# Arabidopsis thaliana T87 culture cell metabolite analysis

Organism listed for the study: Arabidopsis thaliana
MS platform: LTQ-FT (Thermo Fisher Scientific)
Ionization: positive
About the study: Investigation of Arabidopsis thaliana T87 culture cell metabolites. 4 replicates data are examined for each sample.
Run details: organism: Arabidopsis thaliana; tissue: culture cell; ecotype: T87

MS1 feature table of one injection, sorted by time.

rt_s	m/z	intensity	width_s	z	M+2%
810	284.099	6.4e4	8	1	-
816	294.264	7.0e4	5	-	-
848	538.128	6.3e4	23	1	-
862	286.092	1.0e5	8	1	-
862	294.264	9.6e4	107	-	-
869	294.264	8.9e4	6	-	-
876	294.264	8.5e4	8	-	-
886	448.146	1.2e5	8	1	-
909	294.264	9.6e4	39	-	-
940	414.286	8.7e4	11	1	-
943	207.112	8.9e4	10	1	-
968	294.264	9.3e4	103	-	-
1034	294.264	9.8e4	40	-	-
1057	786.166	1.3e5	10	1	8
1071	294.264	9.6e4	9	-	-
1087	695.321	7.9e4	8	2	-
1099	294.264	9.5e4	57	-	-
1101	294.264	8.0e4	4	-	-
1144	294.265	8.5e4	6	1	-
1155	623.159	6.1e4	9	1	-
1156	318.118	5.8e4	14	-	-
1162	294.264	8.8e4	7	1	-
1168	294.264	8.2e4	7	-	-
1173	702.298	2.0e5	8	1	10
1173	707.253	9.1e4	8	1	8
1188	294.265	6.8e4	6	-	-
1189	295.129	1.2e5	9	1	-
1214	1218.731	3.0e5	8	-	-
1214	1218.875	2.9e5	9	-	-
1214	1218.302	1.9e5	6	1	-
1214	1219.017	1.7e5	10	-	-
1214	853.313	8.2e4	6	-	-
1214	1218.159	8.0e4	10	-	-
1214	947.678	6.6e4	7	3	-
1214	1066.013	6.2e4	7	-	-
1215	1066.513	2.3e5	8	-	-
1215	1066.263	1.5e5	9	2	-
1215	1219.161	1.1e5	9	-	-
1215	1066.138	1.1e5	9	1	-
1215	1066.889	9.5e4	7	-	-
